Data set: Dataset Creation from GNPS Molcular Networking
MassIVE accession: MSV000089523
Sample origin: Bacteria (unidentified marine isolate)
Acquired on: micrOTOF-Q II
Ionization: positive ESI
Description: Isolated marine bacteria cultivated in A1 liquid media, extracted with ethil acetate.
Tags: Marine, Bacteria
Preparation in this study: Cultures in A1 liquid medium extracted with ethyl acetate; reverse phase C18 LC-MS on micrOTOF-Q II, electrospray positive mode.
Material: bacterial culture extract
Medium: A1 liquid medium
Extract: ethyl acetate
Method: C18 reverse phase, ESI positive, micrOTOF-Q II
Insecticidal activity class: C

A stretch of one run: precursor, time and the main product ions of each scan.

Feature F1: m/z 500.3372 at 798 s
m/z              Intensity (%)
=================================
116.044          39
271.099          46
274.097          54
283.119          57
284.159          39
287.070          41
299.054          42
315.089          42
316.052          51
353.153          38
358.112          51
366.037          40
368.094          54
470.115          40
481.203          61
484.166          88
498.230          97
498.315          100

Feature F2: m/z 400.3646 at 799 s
m/z              Intensity (%)
=================================
98.093           45
99.096           4
105.068          1
107.086          2
109.100          2
119.085          1
121.099          1
126.126          4
133.099          1
145.100          1
147.117          1
382.312          2
383.319          1
398.175          1
398.342          100

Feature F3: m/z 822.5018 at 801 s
m/z              Intensity (%)
=================================
149.061          23
267.079          36
307.078          21
326.191          23
398.150          25
439.176          33
440.354          21
441.193          24
459.278          21
463.327          24
495.224          25
498.267          21
549.325          21
586.842          21
612.231          24
663.424          21
807.500          70
822.494          100

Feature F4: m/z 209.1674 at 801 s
m/z              Intensity (%)
=================================
94.048           22
98.062           32
103.045          18
105.035          20
107.049          22
108.040          15
108.129          25
110.016          19
112.028          15
114.087          19
115.050          100
117.052          20
118.067          20
120.092          31
121.076          52
133.073          15
135.114          23
141.057          24

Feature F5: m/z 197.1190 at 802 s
m/z              Intensity (%)
=================================
91.053           53
95.080           24
97.026           61
99.041           17
103.053          26
105.069          76
107.049          100
109.065          39
111.048          20
113.056          39
115.047          40
117.065          34
121.063          19
122.073          12
123.104          20
127.071          17
168.075          29
197.121          87

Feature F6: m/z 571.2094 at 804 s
m/z              Intensity (%)
=================================
121.059          8
130.060          32
169.069          10
271.105          10
276.091          10
281.100          9
295.104          8
296.110          16
297.126          47
298.135          100
299.140          13
320.073          8
354.065          10
380.300          8
392.125          9
554.276          9
555.078          8
569.336          22

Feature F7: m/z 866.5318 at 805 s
m/z              Intensity (%)
=================================
255.144          80
259.159          65
271.196          74
298.113          66
303.114          68
317.124          85
327.133          68
374.139          68
377.121          65
378.024          66
423.149          74
473.246          69
507.185          66
520.288          83
544.203          65
546.242          69
817.057          65
850.316          100

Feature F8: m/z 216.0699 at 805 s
m/z              Intensity (%)
=================================
89.033           49
91.050           72
103.047          100
104.049          30
105.040          30
115.061          47
116.047          78
118.054          79
128.055          96
129.047          65
130.069          50
146.058          35
147.057          40
155.059          35
161.043          30
172.083          32
190.037          37
198.054          39

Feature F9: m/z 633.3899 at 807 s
m/z              Intensity (%)
=================================
121.072          55
139.059          53
259.119          68
274.112          63
298.120          59
302.179          100
321.232          69
327.070          58
339.133          67
379.299          54
380.124          61
398.347          98
400.370          93
412.186          65
614.221          55
614.391          75
630.416          90
631.320          90

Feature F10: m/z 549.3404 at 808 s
m/z              Intensity (%)
=================================
121.105          4
264.108          3
290.140          2
296.110          2
297.180          3
300.137          2
304.085          3
347.113          3
351.142          3
470.281          2
485.209          3
514.323          2
531.327          7
532.260          3
533.294          2
534.130          3
547.265          8
549.343          100

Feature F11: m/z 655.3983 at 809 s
m/z              Intensity (%)
=================================
107.085          35
259.151          47
274.084          33
346.064          48
353.219          35
354.196          33
355.116          52
384.150          30
385.152          36
391.227          38
398.334          33
400.350          100
409.250          50
448.190          35
470.113          34
591.376          38
602.365          37
653.378          79

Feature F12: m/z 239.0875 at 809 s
m/z              Intensity (%)
=================================
89.037           5
95.007           21
101.107          8
102.035          25
105.088          5
108.033          4
116.048          100
117.046          5
122.058          5
123.074          4
128.095          4
129.052          5
130.037          31
134.055          5
143.060          33
144.072          4
146.078          6
161.068          29

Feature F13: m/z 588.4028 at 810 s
m/z              Intensity (%)
=================================
98.092           56
291.107          33
315.112          33
339.076          49
345.174          33
357.179          44
369.130          42
394.180          38
396.116          33
400.359          100
408.010          36
422.180          35
454.235          39
492.177          38
553.353          50
554.362          55
569.203          38
586.247          65

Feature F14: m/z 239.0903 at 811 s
m/z              Intensity (%)
=================================
89.026           14
95.006           25
96.061           5
101.104          17
102.032          48
105.089          6
114.039          5
116.047          100
117.059          9
121.090          5
130.038          44
135.089          5
143.060          53
144.062          16
155.053          6
161.071          35
167.067          5
181.110          5

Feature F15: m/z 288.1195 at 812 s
m/z              Intensity (%)
=================================
99.022           3
100.017          4
105.041          3
117.051          2
120.053          2
121.071          2
216.094          2
261.100          3
270.110          4
270.270          3
271.110          2
271.279          2
272.093          9
273.098          14
274.106          3
286.106          3
286.266          5
288.121          100

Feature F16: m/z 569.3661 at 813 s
m/z              Intensity (%)
=================================
98.095           5
122.066          9
275.151          8
284.094          6
285.131          6
298.130          13
304.162          7
343.119          6
355.116          7
389.138          7
393.126          6
412.318          7
440.307          6
530.641          6
566.363          6
567.143          7
567.281          13
569.359          100

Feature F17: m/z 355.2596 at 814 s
m/z              Intensity (%)
=================================
95.080           7
105.074          8
117.060          11
119.079          8
130.065          6
262.070          5
263.188          5
273.175          5
282.070          6
297.060          5
304.146          5
313.133          8
319.235          8
321.234          8
337.227          6
340.094          7
353.227          7
355.262          100

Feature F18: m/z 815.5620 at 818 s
m/z              Intensity (%)
=================================
95.081           7
319.238          5
336.234          8
337.251          5
355.262          100
356.271          43
357.285          7
371.254          12
372.255          9
373.273          82
374.275          29
375.253          7
390.265          7
391.301          9
392.281          18
400.375          6
560.301          5
798.566          10

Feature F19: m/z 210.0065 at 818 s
m/z              Intensity (%)
=================================
97.009           31
99.005           17
105.045          17
106.078          21
107.070          16
108.065          41
115.053          100
116.974          15
119.061          24
121.004          39
121.078          28
122.001          15
123.090          26
125.002          79
139.048          28
139.137          18
140.054          51
148.082          16

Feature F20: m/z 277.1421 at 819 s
m/z              Intensity (%)
=================================
92.046           70
96.035           59
96.086           67
105.058          52
108.038          64
109.078          73
112.023          77
122.077          91
123.075          56
149.017          45
156.088          59
182.057          67
205.093          59
208.084          84
248.132          67
249.155          69
261.087          100
275.253          63

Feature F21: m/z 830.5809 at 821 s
m/z              Intensity (%)
=================================
271.169          5
315.089          5
335.240          26
336.238          12
344.266          5
353.246          45
354.255          17
355.265          8
371.255          35
372.263          17
373.273          11
389.272          6
424.303          100
425.306          83
426.305          12
427.245          9
428.266          5
506.313          7

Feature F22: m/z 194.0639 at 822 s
m/z              Intensity (%)
=================================
74.014           41
91.047           81
93.040           28
95.994           40
97.005           62
105.081          76
106.062          30
107.059          72
108.079          23
109.009          76
109.064          100
110.028          34
111.016          29
124.051          42
130.068          23
131.074          47
137.001          39
153.034          43

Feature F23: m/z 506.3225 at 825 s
m/z              Intensity (%)
=================================
266.103          3
274.087          3
278.826          3
281.102          3
282.108          3
328.145          4
337.102          3
347.204          3
360.134          3
451.317          3
458.278          4
470.298          16
473.163          3
488.297          7
499.336          4
504.159          7
504.312          6
506.324          100

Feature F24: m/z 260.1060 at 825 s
m/z              Intensity (%)
=================================
103.055          6
104.055          2
107.048          2
115.050          12
116.063          2
117.056          3
122.079          3
129.050          2
130.065          26
131.066          6
142.066          3
143.072          9
154.066          4
155.057          2
232.126          2
246.125          2
257.083          2
260.108          100

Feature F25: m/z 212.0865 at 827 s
m/z              Intensity (%)
=================================
88.013           2
91.046           3
108.061          2
109.066          4
113.037          46
114.035          12
115.059          8
116.049          3
117.061          2
122.082          2
139.043          3
140.048          100
141.051          6
166.074          3
167.059          8
168.067          3
168.127          2
185.069          3

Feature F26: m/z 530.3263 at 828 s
m/z              Intensity (%)
=================================
93.065           25
259.133          18
295.080          21
301.114          23
321.962          21
347.229          17
361.081          18
371.094          18
389.210          17
400.177          27
404.134          18
446.814          18
460.150          19
479.290          24
499.190          17
510.180          17
528.204          34
528.337          100

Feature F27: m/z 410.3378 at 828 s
m/z              Intensity (%)
=================================
98.091           3
110.089          2
112.138          1
121.065          3
130.064          3
155.088          2
276.083          1
288.134          2
291.173          2
293.129          2
329.267          2
357.280          2
368.293          2
392.278          3
394.189          2
396.321          2
408.282          2
410.334          100

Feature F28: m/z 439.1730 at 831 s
m/z              Intensity (%)
=================================
98.093           8
115.048          6
117.066          10
128.051          24
156.040          7
273.095          6
288.112          11
296.070          8
351.239          10
369.246          16
380.352          10
385.239          6
387.253          8
401.235          8
423.056          8
437.136          9
437.288          18
439.178          100

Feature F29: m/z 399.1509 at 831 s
m/z              Intensity (%)
=================================
98.093           100
99.098           10
107.077          5
121.065          9
126.125          6
135.046          60
136.070          6
278.122          5
338.139          33
339.137          9
349.116          7
352.141          8
363.133          14
381.145          20
382.160          5
397.316          7

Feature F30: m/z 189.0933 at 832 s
m/z              Intensity (%)
=================================
92.037           38
93.056           33
94.062           22
102.039          56
103.050          44
104.047          22
105.045          54
106.037          52
117.056          100
119.057          62
121.988          20
128.053          20
129.056          61
130.059          31
133.047          25
142.087          21
145.085          33
160.069          26

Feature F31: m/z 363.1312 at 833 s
m/z              Intensity (%)
=================================
91.054           40
95.006           25
97.079           29
98.051           26
130.059          46
170.103          31
268.137          100
273.094          53
276.998          63
286.138          26
305.189          29
319.004          41
322.146          35
343.083          42
343.205          31
345.175          29
348.157          36
361.147          66

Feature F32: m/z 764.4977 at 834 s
m/z              Intensity (%)
=================================
121.093          7
267.189          7
360.132          7
363.123          7
364.134          7
381.140          10
382.151          9
387.154          6
398.333          9
405.229          8
465.286          7
729.450          27
730.460          7
744.272          7
747.455          13
748.464          9
750.301          6
764.489          100

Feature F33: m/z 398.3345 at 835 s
m/z              Intensity (%)
=================================
98.093           100
99.095           4
107.084          5
109.100          4
126.128          6
135.043          13
338.142          5
396.322          9

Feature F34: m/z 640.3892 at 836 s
m/z              Intensity (%)
=================================
98.089           10
120.038          11
121.062          35
270.103          11
291.233          10
341.119          21
344.143          12
381.170          11
383.201          11
394.187          11
398.330          15
441.253          12
511.201          10
623.359          66
624.348          31
625.194          12
638.393          39
640.384          100

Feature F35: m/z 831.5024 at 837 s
m/z              Intensity (%)
=================================
105.033          68
109.060          76
125.090          86
257.131          74
306.047          64
327.203          64
347.203          67
373.130          69
395.109          81
398.331          100
400.357          71
423.099          82
430.191          83
449.102          72
464.146          100
483.230          69
532.182          79
651.890          68

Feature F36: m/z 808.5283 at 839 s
m/z              Intensity (%)
=================================
139.109          73
258.120          55
268.188          50
290.122          53
302.084          50
342.821          61
386.217          89
397.343          52
408.151          96
414.327          60
466.148          51
475.336          54
480.190          52
509.327          52
514.189          76
598.149          52
774.483          100
792.474          59

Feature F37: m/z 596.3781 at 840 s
m/z              Intensity (%)
=================================
133.095          40
299.151          81
309.204          56
314.126          42
316.118          55
317.117          49
337.111          42
353.222          45
357.023          54
397.267          45
398.334          86
415.312          100
416.318          86
477.159          42
568.280          44
580.156          79
594.248          64
594.404          42

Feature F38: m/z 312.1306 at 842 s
m/z              Intensity (%)
=================================
97.067           7
107.055          6
109.084          7
117.067          8
118.061          7
140.053          15
266.128          100
267.135          15
275.095          7
277.245          8
282.049          14
292.065          18
292.171          8
295.037          7
295.189          14
310.069          38
310.162          16
312.132          73

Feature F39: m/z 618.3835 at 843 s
m/z              Intensity (%)
=================================
268.133          100
269.105          54
297.237          71
310.147          84
312.115          72
313.117          51
325.097          49
325.197          51
347.200          67
371.150          52
385.141          58
398.067          50
398.346          52
462.155          49
523.315          56
584.244          59
586.184          53
616.347          67

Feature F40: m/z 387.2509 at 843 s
m/z              Intensity (%)
=================================
99.086           25
105.072          31
109.061          45
132.060          36
144.087          24
158.060          25
276.983          25
281.172          25
289.073          25
296.121          28
309.122          25
351.233          47
353.233          34
355.248          29
369.227          50
370.199          25
371.245          48
385.311          100

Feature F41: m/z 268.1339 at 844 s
m/z              Intensity (%)
=================================
91.051           16
92.053           2
93.061           5
96.072           1
102.043          3
103.052          100
104.057          11
105.071          3
107.081          2
108.041          1
121.064          22
122.070          4
131.047          26
132.051          2
133.155          1
143.105          2
250.045          2
252.095          2

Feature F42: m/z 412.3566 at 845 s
m/z              Intensity (%)
=================================
94.027           1
112.113          12
131.073          1
140.136          1
144.041          1
150.135          1
253.201          1
268.129          1
271.084          1
298.086          1
308.126          1
309.035          1
321.210          1
382.330          1
395.303          1
396.320          3
410.315          3
412.355          100

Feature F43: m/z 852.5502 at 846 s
m/z              Intensity (%)
=================================
310.206          66
360.158          59
394.116          97
398.480          85
400.112          60
414.169          70
438.163          73
440.310          74
446.248          100
454.103          74
469.155          60
483.262          78
557.350          75
575.312          59
674.427          70
818.526          88
838.493          85
852.549          63

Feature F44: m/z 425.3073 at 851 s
m/z              Intensity (%)
=================================
117.090          70
124.074          71
131.087          52
144.079          45
272.066          49
295.201          71
297.083          43
298.161          55
308.030          58
350.161          60
373.284          44
380.145          44
382.295          56
391.172          56
393.116          64
406.169          53
408.129          48
423.196          100

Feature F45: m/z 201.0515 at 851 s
m/z              Intensity (%)
=================================
102.045          28
102.104          6
103.051          64
104.045          11
105.036          18
113.031          11
114.041          8
115.054          57
116.048          26
117.054          16
123.077          6
128.038          14
129.062          12
130.065          100
131.064          26
140.045          10
141.068          13
155.051          6

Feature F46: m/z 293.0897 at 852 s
m/z              Intensity (%)
=================================
102.043          4
103.051          3
105.046          4
108.068          2
128.046          7
129.059          8
130.061          9
133.040          3
144.086          2
155.064          2
247.084          2
264.278          2
273.121          2
275.081          100
276.089          24
276.232          2
277.083          3
291.133          2

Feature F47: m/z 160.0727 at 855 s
m/z              Intensity (%)
=================================
46.642           14
55.836           18
92.972           29
102.050          100
103.059          80

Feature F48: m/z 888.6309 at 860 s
m/z              Intensity (%)
=================================
335.234          30
336.238          43
353.263          32
370.269          68
407.312          31
412.283          56
413.288          100
414.302          37
423.329          39
428.280          32
431.309          27
466.317          97
467.319          98
468.327          45
483.342          33
484.343          50
488.299          35
872.596          59

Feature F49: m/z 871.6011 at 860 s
m/z              Intensity (%)
=================================
320.243          35
330.108          37
337.253          32
352.255          25
406.298          79
412.294          50
413.295          94
414.296          31
428.278          26
430.298          70
431.310          48
448.317          43
449.295          32
466.332          98
467.320          100
468.205          37
470.324          30
490.326          27

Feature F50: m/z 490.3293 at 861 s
m/z              Intensity (%)
=================================
262.154          1
289.184          1
302.195          1
330.222          1
348.232          2
349.239          1
356.239          1
374.241          2
375.264          1
384.256          1
456.287          1
470.297          1
472.317          13
473.322          4
474.324          1
488.156          1
488.302          4
490.331          100

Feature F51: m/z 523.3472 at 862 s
m/z              Intensity (%)
=================================
97.065           53
107.053          58
121.095          80
133.113          65
284.153          53
297.120          77
332.197          80
333.221          56
337.230          66
368.177          54
379.132          61
380.326          74
381.131          90
503.293          54
504.234          63
520.355          57
521.181          76
521.365          100

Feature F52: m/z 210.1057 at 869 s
m/z              Intensity (%)
=================================
89.036           3
98.055           6
102.044          3
103.056          3
108.991          2
113.033          5
114.044          4
115.051          100
116.054          23
117.057          24
128.058          8
129.078          3
134.061          2
140.046          7
142.058          10
143.059          8
193.076          3
210.102          9

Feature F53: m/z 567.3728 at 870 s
m/z              Intensity (%)
=================================
93.065           51
117.090          57
121.097          68
272.106          51
274.117          55
309.180          92
353.219          53
377.242          75
380.339          57
398.338          62
408.228          57
425.139          47
430.275          75
550.384          48
552.293          49
564.340          49
565.234          100
565.339          76

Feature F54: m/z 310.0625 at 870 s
m/z              Intensity (%)
=================================
104.054          3
105.040          3
117.069          2
121.062          2
128.055          2
135.096          2
136.084          2
178.035          2
264.074          4
269.036          9
276.083          3
277.079          8
278.103          2
279.074          15
292.060          2
294.135          2
308.211          2
310.063          100

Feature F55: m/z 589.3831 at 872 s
m/z              Intensity (%)
=================================
95.091           87
109.081          39
134.082          35
255.166          42
283.170          58
298.097          35
300.282          45
309.198          100
315.200          34
333.230          52
334.173          45
370.227          42
377.267          36
414.163          37
440.089          36
444.270          34
570.355          38
587.318          46

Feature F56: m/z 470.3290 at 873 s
m/z              Intensity (%)
=================================
119.085          54
133.084          63
287.211          59
296.115          61
297.190          50
341.144          50
343.148          62
351.131          59
354.281          70
372.276          57
382.345          76
412.186          91
425.131          73
452.239          61
453.296          74
454.182          64
468.141          61
468.297          100

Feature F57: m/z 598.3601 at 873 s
m/z              Intensity (%)
=================================
130.069          5
262.124          5
275.093          4
299.133          4
300.144          4
335.212          3
337.107          4
337.264          4
368.247          6
460.118          4
562.342          7
563.299          4
579.310          4
580.340          4
581.318          4
596.195          6
596.402          4
598.362          100

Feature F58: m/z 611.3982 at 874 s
m/z              Intensity (%)
=================================
133.075          55
135.130          53
284.135          41
289.202          42
314.132          49
333.229          79
374.104          48
396.321          44
397.322          53
405.163          41
415.335          100
421.283          42
442.265          41
475.178          41
504.717          42
575.179          42
595.364          79
609.305          99

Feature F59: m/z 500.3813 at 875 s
m/z              Intensity (%)
=================================
91.051           15
109.106          16
133.080          7
270.122          11
281.126          8
283.202          8
301.144          7
302.135          7
327.196          24
332.091          8
355.101          8
375.138          8
411.268          11
456.146          10
465.344          100
467.346          7
483.347          12
498.281          13

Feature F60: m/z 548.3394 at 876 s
m/z              Intensity (%)
=================================
105.077          7
110.085          5
120.045          9
124.065          5
130.061          8
158.059          6
299.119          5
302.088          5
324.103          5
339.116          5
348.154          6
354.102          5
396.315          5
420.151          5
531.220          6
531.376          7
546.309          15
548.335          100

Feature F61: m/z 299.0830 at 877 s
m/z              Intensity (%)
=================================
97.006           3
98.006           2
99.024           7
103.052          8
104.056          2
105.031          4
116.100          2
120.037          2
126.035          15
128.046          6
129.049          6
130.064          32
146.057          13
147.094          3
174.063          5
273.093          2
279.083          2
299.086          100

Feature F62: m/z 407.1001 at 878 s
m/z              Intensity (%)
=================================
265.088          2
266.081          15
267.089          7
282.084          5
283.084          7
294.080          3
295.085          7
311.084          5
313.093          2
337.257          2
339.077          5
354.279          8
355.283          2
357.094          2
369.247          3
371.244          2
372.290          2
407.103          100

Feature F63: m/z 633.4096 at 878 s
m/z              Intensity (%)
=================================
93.070           48
130.056          52
267.149          48
277.193          64
286.126          56
289.202          100
303.183          52
323.177          56
373.286          53
453.279          68
465.286          48
477.203          66
485.282          95
552.331          80
553.345          62
615.324          60
630.345          69
631.253          60

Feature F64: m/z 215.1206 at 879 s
m/z              Intensity (%)
=================================
91.057           18
95.026           22
102.042          32
103.050          100
104.047          20
106.035          32
107.044          24
115.051          17
118.049          48
119.059          22
120.040          27
128.056          37
129.038          18
129.135          21
130.062          61
132.049          41
153.053          21
174.038          16

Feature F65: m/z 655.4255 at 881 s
m/z              Intensity (%)
=================================
139.106          46
288.125          73
290.273          71
333.219          56
353.216          56
366.136          56
389.286          73
394.288          62
407.095          78
415.227          51
425.230          44
441.260          42
469.242          50
639.322          45
652.320          58
652.409          54
653.388          76
655.429          100

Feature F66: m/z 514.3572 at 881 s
m/z              Intensity (%)
=================================
107.083          37
283.168          51
284.138          29
289.196          28
301.066          22
323.102          21
336.126          23
336.251          21
381.140          27
392.309          24
398.331          25
482.260          24
494.322          28
496.111          21
496.311          23
511.267          22
512.202          25
512.350          100

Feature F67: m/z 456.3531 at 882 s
m/z              Intensity (%)
=================================
283.169          28
332.009          8
333.028          8
334.037          8
347.029          11
362.035          11
376.044          8
380.003          9
381.007          10
395.031          9
397.034          10
410.175          8
421.313          100
422.319          17
423.041          21
425.007          13
440.136          12
454.222          16

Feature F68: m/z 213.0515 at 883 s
m/z              Intensity (%)
=================================
102.033          55
103.031          12
104.047          7
109.999          7
113.045          7
115.053          100
116.050          12
118.040          9
120.042          8
127.048          7
129.043          48
130.043          98
131.048          13
140.051          21
141.056          7
142.060          5
155.054          6
213.052          39

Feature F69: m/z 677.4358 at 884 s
m/z              Intensity (%)
=================================
109.066          29
113.056          37
126.045          32
265.157          47
281.098          36
285.125          36
289.208          45
290.283          100
294.095          31
351.220          59
351.732          41
353.219          31
366.110          40
377.232          29
509.154          29
659.333          30
675.218          38
675.378          75

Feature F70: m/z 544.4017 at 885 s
m/z              Intensity (%)
=================================
96.078           29
248.160          28
278.078          31
290.085          32
293.176          30
299.110          44
304.980          36
311.083          34
333.272          37
337.187          31
356.086          29
380.338          56
426.123          31
509.371          100
524.146          29
541.356          31
542.150          43
542.344          38

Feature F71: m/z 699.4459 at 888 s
m/z              Intensity (%)
=================================
105.034          61
136.062          66
277.179          64
281.118          56
293.161          57
306.163          53
309.189          56
348.212          58
370.120          56
398.167          57
415.233          61
445.129          74
509.325          65
666.309          53
667.241          56
682.327          55
683.326          66
697.273          100

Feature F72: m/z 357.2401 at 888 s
m/z              Intensity (%)
=================================
91.051           19
95.083           18
107.079          19
113.022          21
118.072          20
123.084          19
142.084          22
271.180          26
281.117          20
313.089          25
321.209          44
323.227          39
327.128          19
341.245          100
352.138          22
355.056          19
355.249          42
357.243          68

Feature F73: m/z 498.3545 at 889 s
m/z              Intensity (%)
=================================
93.068           1
98.093           14
99.095           1
105.069          1
133.091          3
271.116          1
299.136          1
309.189          1
327.205          1
356.176          1
365.297          1
380.329          34
381.330          10
382.339          2
465.342          9
466.338          2
496.287          2
498.358          100

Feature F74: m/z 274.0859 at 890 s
m/z              Intensity (%)
=================================
93.041           3
94.028           2
95.058           2
97.011           2
105.059          3
107.063          7
108.070          11
116.045          4
124.079          2
135.062          3
141.040          2
189.098          2
190.117          2
217.104          2
246.102          3
258.095          2
272.108          5
274.084          100
